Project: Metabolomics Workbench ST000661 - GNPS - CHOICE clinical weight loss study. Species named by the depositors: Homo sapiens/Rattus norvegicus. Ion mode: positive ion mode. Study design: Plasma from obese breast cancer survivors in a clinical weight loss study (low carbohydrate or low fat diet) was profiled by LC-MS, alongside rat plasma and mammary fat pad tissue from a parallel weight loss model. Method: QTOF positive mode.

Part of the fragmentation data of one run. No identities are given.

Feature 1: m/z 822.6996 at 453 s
820.0344(50)
763.5828(999)
762.5795(83)
639.5898(586)
638.5851(77)
184.0729(133)

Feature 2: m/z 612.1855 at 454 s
612.1810(899)
576.5122(999)
576.4648(35)
575.5084(173)
357.0683(204)
356.0775(109)
355.0735(454)
338.2831(392)
337.2788(132)
314.2821(179)
313.2854(26)
313.2676(102)
311.2638(25)
283.0439(121)
268.9976(47)
221.0966(21)
221.0840(21)
73.0474(12)

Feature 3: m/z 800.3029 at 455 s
798.1310(62)
797.1558(73)
781.6683(51)
781.6551(22)
185.0811(58)
184.0731(999)
124.9981(59)
86.0995(27)

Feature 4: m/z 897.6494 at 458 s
897.6513(999)
838.5801(238)
837.5840(18)
800.6398(104)
184.0715(56)

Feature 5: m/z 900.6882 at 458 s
900.6839(999)
897.7319(6)
882.6039(12)
842.6570(18)
840.6324(18)
823.5293(17)
813.6977(17)
602.3685(27)
543.2866(8)
238.0773(19)
237.0852(25)
198.0946(25)
195.0450(20)
184.0736(171)

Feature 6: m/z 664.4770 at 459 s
608.3956(999)
607.3896(94)
552.3378(690)
551.3184(123)
496.2711(661)
495.2670(337)
440.2211(60)
440.2019(112)
439.2009(208)
384.1494(47)
383.1367(61)
328.0810(35)

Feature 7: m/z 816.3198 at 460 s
814.6833(70)
813.6843(189)
813.1068(18)
798.6926(21)
797.6852(25)
795.6699(27)
612.6108(19)
186.0787(64)
185.0761(162)
184.0736(999)
166.0661(15)
125.0012(74)
86.0964(13)

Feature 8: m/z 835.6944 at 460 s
833.0187(20)
776.5941(999)
652.6002(583)

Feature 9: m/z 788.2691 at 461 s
786.1876(27)
785.1719(33)
769.6611(84)
185.0764(36)
184.0734(999)
125.0006(47)
86.0975(18)

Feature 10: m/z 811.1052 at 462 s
751.6300(167)
751.5820(999)
750.5893(128)
627.5883(717)
626.6099(47)
626.5834(70)
184.0723(274)

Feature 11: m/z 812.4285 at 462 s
810.6552(706)
809.6503(999)
788.6715(348)
787.7023(116)
787.6667(927)
782.6225(520)
752.5802(623)
751.5898(566)
634.9639(416)
618.1744(770)
612.6017(102)
185.0744(56)
184.0903(112)
184.0732(680)

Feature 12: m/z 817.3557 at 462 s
815.7064(232)
810.6454(51)
186.0862(62)
186.0746(12)
185.0772(378)
184.0739(999)
125.0025(35)

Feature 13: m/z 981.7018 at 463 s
981.7018(177)
787.6700(999)
769.6714(16)
184.0738(145)

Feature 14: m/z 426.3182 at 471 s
426.3217(999)
417.3341(29)
417.3194(144)
368.4274(109)
308.2178(25)
262.2674(137)
222.0469(42)
222.0206(21)
162.9442(205)

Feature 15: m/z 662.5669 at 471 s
662.5762(989)
645.5884(53)
645.5488(879)
627.5796(157)
627.5350(945)
561.4821(49)
365.3083(100)
363.3302(139)
363.2874(553)
345.2792(39)
339.2909(999)
337.2742(259)
291.2548(71)
289.2553(89)
265.2571(51)
262.2509(28)
145.1019(38)
121.1045(38)
67.0547(26)

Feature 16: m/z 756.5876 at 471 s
756.5876(999)
754.1909(13)
738.5869(16)
738.5620(10)
615.6088(9)
615.5694(98)
494.3539(16)
460.2818(27)
420.3214(212)
418.3042(12)
365.3020(16)
337.2742(364)
336.2100(13)
335.3351(15)
322.3613(6)
322.3442(13)
306.2800(14)
263.2366(5)
184.0738(43)
135.1201(7)
121.1021(9)

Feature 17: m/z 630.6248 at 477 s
630.6171(430)
612.6038(101)
577.5559(160)
577.5186(633)
339.2891(769)
313.2746(999)
282.2923(69)
265.2497(67)
264.2650(258)
262.2526(33)
257.2442(123)
239.2336(79)
151.1468(50)
135.1171(48)

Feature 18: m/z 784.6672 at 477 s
784.6663(460)
766.6543(999)
643.6013(173)
622.6175(72)
604.6019(428)
601.6157(39)
586.5928(115)
337.2765(25)
264.2697(115)
236.2392(153)
219.1712(28)
185.0754(35)
184.0988(22)
184.0725(698)

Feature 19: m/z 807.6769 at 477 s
748.6545(63)
748.6193(999)
748.5528(92)
748.4842(69)
666.5967(54)
624.6276(673)
624.5038(73)
622.6352(31)
618.6115(63)
600.6024(41)
594.6282(61)
446.3409(40)
388.2861(74)
387.2926(73)
296.9834(29)
184.0725(186)
86.0944(26)

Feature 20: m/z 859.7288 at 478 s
859.7285(719)
852.6921(36)
829.6865(27)
801.6840(999)
800.5583(18)
799.5090(18)
676.5508(22)
603.4714(15)
184.0743(370)
124.9997(10)

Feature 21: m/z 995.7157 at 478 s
995.7219(244)
801.6866(999)
184.0739(141)

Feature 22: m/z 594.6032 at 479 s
576.5714(999)
558.5646(107)
546.5586(41)
340.3479(12)
312.3235(22)
282.3027(16)
282.2783(39)
264.2929(40)
264.2693(482)
254.2504(33)
252.2659(38)
236.2358(215)
224.2379(38)

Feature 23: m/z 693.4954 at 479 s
633.5136(225)
633.4725(913)
617.5121(284)
395.2628(79)
377.2553(39)
377.2372(266)
339.2454(18)
339.2201(165)
321.2094(999)
295.1940(354)

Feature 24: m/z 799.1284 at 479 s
799.1373(78)
799.1173(117)
605.0705(204)
587.0563(201)
411.0451(999)
265.2695(90)
217.0187(685)

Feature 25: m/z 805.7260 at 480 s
803.1119(44)
746.4644(212)
745.5051(63)
622.4797(97)
620.5596(58)
187.0793(106)
186.0937(102)
186.0754(317)
185.0758(442)
184.0734(999)

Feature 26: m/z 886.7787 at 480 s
886.7739(999)
854.6383(9)
828.6909(21)
827.5960(215)
826.5505(34)
825.6565(13)
815.6986(57)
703.6020(65)
565.2216(14)
198.0854(20)
185.0761(10)
184.0710(30)
86.0976(60)

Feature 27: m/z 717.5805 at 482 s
717.5754(999)
59.0700(29)

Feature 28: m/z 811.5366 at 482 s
811.5392(397)
809.0526(23)
809.0236(34)
793.6836(504)
793.6476(34)
752.6410(33)
752.6081(22)
752.5831(132)
752.5328(77)
751.5701(49)
670.6495(21)
631.6229(207)
628.5939(70)
628.5486(60)
617.5782(97)
617.5121(999)
617.2011(58)
617.1802(89)
616.1823(119)
613.6184(129)
601.6106(20)
263.2577(101)
262.2535(132)
217.0178(517)
185.0770(52)
184.0735(451)

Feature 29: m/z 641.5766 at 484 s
641.5839(351)
624.5822(74)
624.5668(230)
623.6154(59)
606.5458(999)
605.5519(44)
604.5457(15)
343.3056(44)
342.2974(264)
341.3179(33)
341.2970(274)
341.2752(22)
340.2937(480)
339.2891(87)
338.2730(42)
267.2527(29)
195.0318(25)
121.0991(20)

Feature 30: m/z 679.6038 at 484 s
679.5959(728)
603.5974(277)
59.0644(999)

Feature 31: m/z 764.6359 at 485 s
764.6406(999)
643.5519(11)
640.6081(14)
579.5345(714)
577.6934(9)
575.5494(11)
575.5009(293)
575.4578(8)
494.3004(10)
493.3923(74)
491.4240(7)
491.3719(359)
467.3775(230)
465.3557(41)
361.2726(20)
340.2961(8)
327.2906(22)
306.2762(14)
229.1433(11)
184.0725(15)
155.1071(11)
109.1036(12)

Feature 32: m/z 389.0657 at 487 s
389.0649(64)
371.0559(183)
329.0100(23)
195.0358(999)
152.9888(21)
134.9785(46)
116.9682(385)
114.9537(10)

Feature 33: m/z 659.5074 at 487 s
659.5032(999)
594.3728(41)
582.3409(20)
427.0027(69)
195.0335(58)
116.9719(67)
114.9677(9)

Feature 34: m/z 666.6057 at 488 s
666.6133(504)
649.5599(284)
648.6614(142)
631.5667(999)
610.4128(138)
369.3578(54)
366.3195(294)
339.2841(527)

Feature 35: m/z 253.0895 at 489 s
253.0864(181)
199.1854(36)
195.0620(36)
195.0360(955)
161.1343(32)
153.0053(42)
152.9887(11)
135.1310(40)
134.9786(109)
116.9680(999)
88.9378(24)
59.0774(134)
59.0645(377)

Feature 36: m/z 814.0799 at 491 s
184.0737(999)
125.0006(63)

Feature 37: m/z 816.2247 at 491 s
813.1194(23)
797.6880(46)
184.0737(999)
125.0003(42)
86.0980(20)

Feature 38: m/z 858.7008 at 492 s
858.6943(662)
837.6808(412)
799.6145(60)
778.6102(894)
654.6196(999)
614.6227(53)
474.3677(127)
385.2950(10)
385.2727(157)
195.0433(67)
184.0755(218)
146.9790(19)

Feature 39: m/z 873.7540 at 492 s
873.7524(135)
815.6993(999)
814.5864(17)
797.6879(30)
184.0741(224)

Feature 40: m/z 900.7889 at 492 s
900.7879(999)
897.8041(18)
841.6102(376)
829.7169(47)
717.6157(84)
695.6266(17)
198.0892(34)
86.0986(55)
